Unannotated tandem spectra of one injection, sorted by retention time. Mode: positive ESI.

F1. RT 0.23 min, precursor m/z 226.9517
84.0838, 5
90.9528, 5
90.9766, 100
91.9784, 4
108.9904, 4
116.9727, 13
153.9531, 4
154.9673, 5
226.9533, 12

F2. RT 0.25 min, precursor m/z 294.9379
82.9439, 4
86.0934, 7
90.9779, 100
96.9214, 5
100.0794, 7
104.1094, 18
119.0935, 6
124.1113, 9
140.1467, 5
141.1521, 7
158.9628, 10
164.9300, 21
180.9050, 6
183.1863, 6
186.9122, 15
187.0189, 4
204.9176, 9
226.9541, 6
266.8961, 7

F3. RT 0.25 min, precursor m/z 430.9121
80.9484, 49
82.9458, 11
85.0720, 5
86.0596, 8
86.1007, 9
90.9781, 100
98.9202, 22
120.0022, 8
134.0188, 5
158.9655, 7
164.9296, 24
180.9104, 6
186.9120, 84
191.0452, 6
202.8888, 14
204.9249, 26
208.8905, 6
216.9201, 7
220.9013, 6
221.0190, 5
222.9343, 10
226.9529, 15
232.9831, 6
234.9260, 6
238.8997, 11
244.8696, 13
246.8691, 27
248.8817, 7
260.0323, 7
303.8992, 6
314.8583, 9
322.8943, 5
328.8493, 6
362.9206, 9
368.8468, 6
402.7696, 7

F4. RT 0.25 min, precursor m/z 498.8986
80.9489, 72
82.9492, 17
90.9791, 29
96.9203, 16
98.9214, 13
120.0042, 7
138.9065, 8
164.9322, 20
186.9109, 54
195.7910, 6
198.8619, 8
202.8834, 7
204.9225, 100
216.9230, 7
220.8994, 17
221.0076, 6
222.8746, 5
232.8936, 8
244.8690, 31
246.8729, 7
254.8602, 5
262.8773, 5
266.8986, 10
282.8706, 8
288.8615, 6
304.8350, 14
306.8351, 17
312.8609, 8
314.8570, 5
322.8188, 9
346.8594, 6
368.8462, 16
386.8488, 6
428.7832, 5
430.8192, 5
437.8646, 5

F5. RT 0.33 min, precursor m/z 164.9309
74.9308, 5
84.9615, 18
98.0121, 5
102.9704, 9
113.0197, 11
118.0842, 9
120.1059, 13
126.9246, 10
164.9301, 100

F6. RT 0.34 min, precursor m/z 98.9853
80.9752, 12
98.9863, 100

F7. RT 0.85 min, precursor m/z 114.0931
90.9486, 35
92.9530, 4
108.9594, 17
110.9592, 9
114.0944, 100

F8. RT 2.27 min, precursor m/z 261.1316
79.0576, 10
81.0702, 8
82.0675, 8
84.0468, 7
84.0759, 8
90.9448, 5
96.0798, 9
100.9930, 8
102.0931, 8
107.0852, 10
113.0725, 6
114.0539, 7
116.9633, 9
122.0634, 9
122.9773, 8
123.0570, 7
124.0627, 10
138.1064, 11
144.1398, 7
147.0327, 8
151.0779, 8
151.0918, 8
153.9510, 5
154.9406, 8
170.9947, 6
173.0569, 7
178.0784, 11
190.0871, 6
191.0049, 8
195.1156, 7
204.1053, 7
205.9355, 8
208.8260, 12
226.0760, 7
244.1108, 8
261.1318, 100

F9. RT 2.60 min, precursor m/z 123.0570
78.0349, 6
80.0504, 98
81.0532, 7
96.0450, 35
98.0498, 4
106.0313, 9
123.0574, 100

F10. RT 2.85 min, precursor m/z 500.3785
75.0439, 36
77.0595, 41
83.0868, 34
87.0463, 37
89.0607, 45
110.0735, 37
115.0807, 35
117.0724, 32
125.0245, 33
129.9927, 30
150.0932, 36
150.9823, 42
151.1082, 35
152.0575, 29
171.0379, 36
173.0853, 34
174.0310, 48
175.1331, 29
181.0300, 31
184.0709, 100
190.9584, 34
191.9816, 31
195.0579, 30
201.0518, 37
203.0249, 37
209.9345, 30
233.1754, 48
245.9978, 41
247.1542, 32
251.1823, 33
291.0752, 31
291.2227, 30
306.1597, 30
371.0112, 50
484.3549, 30
500.3719, 50

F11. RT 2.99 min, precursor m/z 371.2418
82.0743, 7
86.0986, 9
87.1008, 8
108.0587, 9
110.0701, 9
110.1101, 9
119.0613, 7
121.0681, 10
123.0530, 10
125.0005, 9
133.0731, 12
135.0428, 10
136.0004, 10
141.0730, 8
143.0498, 10
144.9966, 7
146.0641, 8
146.9962, 8
152.9964, 7
157.9913, 8
159.9322, 8
163.0788, 18
184.9601, 13
186.9936, 9
202.9633, 16
212.0589, 7
212.9523, 7
216.1792, 7
220.8156, 9
258.9443, 14
293.0899, 11
300.8514, 9
329.1912, 14
345.2206, 7
352.9358, 13
371.2456, 100

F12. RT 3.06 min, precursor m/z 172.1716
79.0016, 14
82.0687, 25
97.0636, 11
100.9441, 10
101.9276, 17
103.9531, 10
106.9213, 11
109.0189, 12
113.9592, 17
115.9628, 9
116.9724, 65
118.9466, 12
119.9522, 29
126.9669, 9
129.9801, 11
130.9733, 21
131.9496, 14
133.9766, 10
138.9893, 17
139.9885, 17
142.9894, 100
144.9869, 24
148.9640, 9
151.0129, 9
151.9921, 12
153.9846, 12
154.0206, 13
154.9830, 18
155.9978, 13
156.9984, 14
157.9908, 35
158.0123, 11
158.9994, 30
161.9987, 14
166.0031, 73
172.1687, 21

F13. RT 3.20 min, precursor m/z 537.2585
80.0498, 6
85.0293, 4
86.0988, 5
91.0558, 4
101.0607, 4
104.1080, 4
107.0872, 22
119.0588, 3
119.0865, 58
120.0886, 7
123.0565, 100
124.0588, 9
124.9988, 3
135.0814, 13
184.0737, 7
415.2105, 5

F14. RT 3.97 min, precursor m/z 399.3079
77.0407, 5
81.0685, 7
83.0878, 7
86.0967, 10
87.0082, 7
88.9710, 6
92.0596, 6
95.0853, 10
96.0468, 6
104.1015, 6
106.0655, 6
109.1009, 6
110.9620, 9
111.0114, 6
115.9642, 11
116.9823, 6
124.9942, 6
136.9915, 6
144.0078, 9
155.0824, 10
160.9814, 5
181.0088, 6
181.1079, 7
186.0155, 5
196.0408, 7
221.1345, 9
228.9427, 6
237.1867, 7
243.9509, 8
259.1130, 6
331.2382, 7
354.8263, 5
374.1821, 10
382.2422, 6
397.2410, 6
399.3082, 100

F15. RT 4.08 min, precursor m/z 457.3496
85.0282, 2
85.0649, 2
86.0986, 3
90.0653, 2
91.0576, 3
92.0607, 2
93.0719, 3
95.0697, 2
102.0903, 3
107.0868, 4
117.0715, 2
119.0882, 3
120.9757, 2
121.0665, 4
121.1039, 2
140.9845, 2
147.1168, 2
155.0044, 2
161.9887, 2
172.0344, 2
174.9866, 2
177.1660, 1
182.0009, 1
182.9839, 2
192.9473, 1
205.9102, 2
210.9471, 2
213.0075, 2
213.1246, 2
224.9486, 2
239.1427, 2
246.9181, 2
257.1026, 2
271.9596, 2
413.3267, 2
457.3497, 100

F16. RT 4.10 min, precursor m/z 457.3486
79.0551, 4
89.0611, 2
107.0841, 4
108.0465, 2
111.1148, 2
116.9851, 2
118.0876, 3
125.0044, 4
131.0862, 2
133.0992, 4
142.9968, 2
145.1008, 2
147.1100, 2
163.0316, 2
177.1647, 2
178.1736, 3
179.0054, 2
181.0286, 2
183.0422, 2
184.0799, 2
187.1464, 2
190.1682, 4
202.9771, 2
246.9402, 2
254.9435, 2
262.1419, 3
273.8611, 2
276.9992, 3
308.9034, 2
309.0349, 2
322.8629, 2
333.1750, 2
409.0829, 2
421.3074, 2
444.3337, 2
457.3500, 100

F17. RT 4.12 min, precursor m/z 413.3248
79.0555, 6
88.1041, 8
91.0540, 8
95.0866, 10
125.0029, 21
126.9853, 7
131.0011, 19
133.1013, 6
134.9944, 13
136.9924, 10
139.0105, 7
139.1468, 9
140.9863, 11
147.0892, 9
149.0087, 7
150.9613, 7
153.0686, 8
156.0181, 8
174.1055, 7
174.9908, 6
183.1207, 6
184.0730, 6
189.1290, 6
197.1320, 8
213.9589, 9
214.0371, 7
216.1801, 8
218.1913, 7
223.2269, 8
233.0436, 7
337.2036, 8
339.2276, 12
345.2281, 7
355.2139, 7
411.3324, 9
413.3252, 100

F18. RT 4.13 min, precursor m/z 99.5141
79.0016, 48
80.9749, 49
84.9458, 55
97.0117, 100

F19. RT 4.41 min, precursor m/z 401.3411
81.0694, 36
86.0989, 100
92.9525, 18
93.0726, 36
102.0917, 34
103.0566, 16
104.1133, 18
106.0448, 21
109.1011, 30
116.9480, 19
121.0679, 17
125.0014, 35
131.0004, 37
136.9700, 16
143.0040, 24
156.9929, 17
158.0195, 17
161.0976, 19
172.9465, 15
183.1245, 19
184.0718, 58
189.0099, 32
196.0326, 15
201.1328, 15
205.9357, 16
208.9430, 28
213.9447, 18
217.9324, 15
271.2084, 22
272.9815, 15
273.0229, 28
287.1976, 17
314.0287, 20
328.1808, 17
354.0334, 21
383.3255, 25

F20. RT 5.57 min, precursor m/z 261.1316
121.0625, 12
144.0917, 8
150.9903, 7
173.0963, 8
256.8927, 10
261.1313, 100

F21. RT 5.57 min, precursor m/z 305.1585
81.0732, 11
118.9802, 9
213.9001, 5
241.8931, 10
245.1011, 6
256.0863, 8
303.3070, 16
305.1597, 100

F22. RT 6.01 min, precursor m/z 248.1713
96.0470, 5
107.0633, 9
124.0881, 100
125.0864, 10
137.0725, 4
148.0912, 13
149.1217, 5
165.1162, 24
166.1203, 4
189.1175, 9
206.1329, 4
246.2210, 3

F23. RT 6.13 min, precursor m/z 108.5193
74.9377, 10
74.9976, 14
75.9475, 9
80.9397, 16
82.9606, 7
84.0047, 100
88.0041, 12
89.9547, 18
91.9660, 14
93.0112, 16
97.0098, 30
98.0086, 41
102.9569, 10
105.0070, 9
106.0184, 64
107.0166, 33

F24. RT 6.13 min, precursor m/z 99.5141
84.9432, 18
88.9693, 20
96.9869, 34
97.0113, 100
98.0093, 12

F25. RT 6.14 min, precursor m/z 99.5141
74.9403, 12
78.9967, 4
86.9408, 4
87.9121, 4
88.0036, 9
89.0044, 4
89.9526, 4
92.9460, 15
93.9589, 4
94.9424, 3
97.0107, 100
97.1096, 5
98.0102, 16

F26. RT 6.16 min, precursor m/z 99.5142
74.9409, 4
88.0068, 17
92.9496, 11
94.9461, 4
97.0106, 100
98.0086, 21

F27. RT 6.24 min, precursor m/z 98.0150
74.9993, 23
83.9100, 13
84.0048, 63
84.1067, 8
88.0046, 20
88.9438, 7
89.9512, 29
92.9494, 8
93.0098, 100
96.0099, 11

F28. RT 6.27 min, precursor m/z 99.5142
74.9379, 33
84.0039, 9
84.9479, 7
85.9447, 12
88.0032, 17
90.0013, 9
91.9501, 11
92.9480, 20
95.0118, 10
96.0116, 56
97.0106, 100
97.0735, 5
98.0090, 38

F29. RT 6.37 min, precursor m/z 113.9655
89.9529, 17
90.0023, 5
90.9496, 100
91.0024, 6
92.9503, 11
100.0589, 3
100.9440, 18
101.0098, 6
108.9595, 41
113.9625, 5

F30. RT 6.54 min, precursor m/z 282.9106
88.9523, 13
90.9491, 66
105.9367, 28
108.9605, 86
113.9733, 24
120.9802, 19
131.9762, 50
139.9903, 17
154.9678, 15
175.9914, 13
176.9391, 18
188.8832, 23
190.8717, 39
196.9318, 19
200.8698, 24
201.8962, 15
208.8779, 30
210.9015, 18
213.8859, 26
225.8993, 20
226.8957, 100
227.9000, 26
230.8973, 14
231.9023, 72
236.0055, 18
236.8748, 19
238.8926, 17
239.0618, 17
241.8853, 19
246.9153, 14
255.8919, 21
258.8112, 15
258.8823, 15
262.8908, 14
268.8913, 17
278.8565, 14

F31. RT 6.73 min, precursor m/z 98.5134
74.9387, 4
77.9998, 12
84.0054, 19
86.0097, 14
87.0052, 82
88.9526, 8
89.9521, 15
90.9501, 51
95.0123, 11
96.0100, 100
97.0104, 22

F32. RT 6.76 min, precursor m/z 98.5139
75.0009, 17
77.0169, 19
83.9623, 16
84.0052, 21
87.0059, 100
88.9524, 15
90.9488, 85
93.0090, 27
94.9956, 5
96.0115, 91
97.0101, 13

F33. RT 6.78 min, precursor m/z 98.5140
74.9988, 13
84.0038, 16
85.0030, 10
87.0060, 92
89.9509, 7
90.9506, 27
92.9474, 6
93.0116, 8
95.0145, 8
96.0112, 100
97.0116, 16

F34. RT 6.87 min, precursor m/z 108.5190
74.9995, 16
84.0045, 21
86.0076, 19
87.0052, 100
88.9548, 5
89.0075, 16
90.9477, 7
93.8973, 5
95.0139, 42
96.0115, 97
97.9941, 10
99.9480, 14
105.0158, 43
106.9635, 9

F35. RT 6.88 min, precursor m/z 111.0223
82.9408, 4
84.0090, 3
84.0169, 4
86.9448, 4
87.0058, 84
88.0068, 11
88.9517, 9
89.9485, 4
90.9504, 13
92.9901, 3
94.0100, 4
95.0062, 5
96.0110, 100
97.0110, 26
98.0081, 4
99.0138, 3
99.9494, 17
105.0165, 20
106.0166, 15
106.9657, 3
108.9591, 32
109.0097, 4

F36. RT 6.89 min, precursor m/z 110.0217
78.0002, 4
84.0051, 5
86.0071, 4
87.0059, 89
90.9503, 15
93.0110, 4
95.0137, 5
96.0106, 100
97.0119, 7
99.9494, 12
100.9451, 3
105.0156, 9

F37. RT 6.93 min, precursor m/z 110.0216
78.0021, 4
84.0048, 7
86.0094, 5
87.0062, 100
90.9496, 12
95.0127, 3
96.0105, 91
97.0120, 7
99.9492, 11
105.0159, 19
106.0153, 4

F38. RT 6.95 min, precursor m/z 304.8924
80.0545, 20
100.9451, 29
113.8648, 18
116.9650, 16
123.0582, 42
129.0863, 17
129.8800, 28
145.8746, 42
162.8781, 30
163.0113, 17
163.8844, 30
164.8918, 30
171.8672, 22
173.0081, 17
177.8650, 65
179.8819, 22
180.8898, 35
181.8966, 16
181.9554, 20
190.8707, 33
197.8890, 33
198.8979, 54
208.8827, 33
213.8862, 100
214.8975, 31
215.8997, 54
225.9027, 16
226.8938, 82
234.9035, 16
235.8727, 26
241.8813, 50
281.8769, 17
285.8233, 17
292.8479, 18
296.8832, 18
303.2281, 17

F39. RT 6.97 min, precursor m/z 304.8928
90.9479, 25
107.9526, 16
108.9609, 14
113.8704, 28
123.0577, 100
127.8658, 17
129.8808, 22
145.8748, 21
146.9657, 15
155.8717, 16
163.8905, 14
163.9940, 16
172.8671, 20
177.8536, 15
179.8774, 15
180.8863, 70
181.8958, 26
182.9230, 15
185.9370, 14
191.8771, 24
193.9836, 15
197.8905, 56
198.9009, 42
203.9745, 14
213.8869, 90
214.8946, 17
215.8112, 14
215.8998, 86
220.9088, 20
224.8967, 24
226.9000, 37
228.9651, 16
235.8742, 30
251.8560, 17
253.8818, 50
296.8701, 14

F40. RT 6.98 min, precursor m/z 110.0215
78.0017, 5
87.0059, 81
90.9494, 13
96.0111, 100
97.0125, 6
99.9490, 9
105.0156, 13
106.0158, 6

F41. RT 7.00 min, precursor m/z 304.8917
84.0502, 17
90.9480, 60
100.9510, 16
123.0579, 48
125.9635, 19
136.9556, 18
145.8770, 18
163.8824, 19
175.8755, 16
177.8672, 15
179.8810, 24
179.9357, 18
180.8876, 43
182.9001, 28
187.8622, 15
190.8710, 22
191.8855, 19
197.8927, 28
198.8984, 34
199.8748, 16
199.9055, 20
208.8760, 24
213.8857, 100
214.9023, 16
215.9006, 68
220.8540, 18
223.8757, 17
226.8933, 81
231.8964, 42
233.9154, 20
234.9004, 16
243.8771, 16
243.8983, 22
251.8836, 20
253.8812, 47
281.8776, 28

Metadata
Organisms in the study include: Mus musculus, Trypanosoma cruzi
Acquired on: maXis
Dataset: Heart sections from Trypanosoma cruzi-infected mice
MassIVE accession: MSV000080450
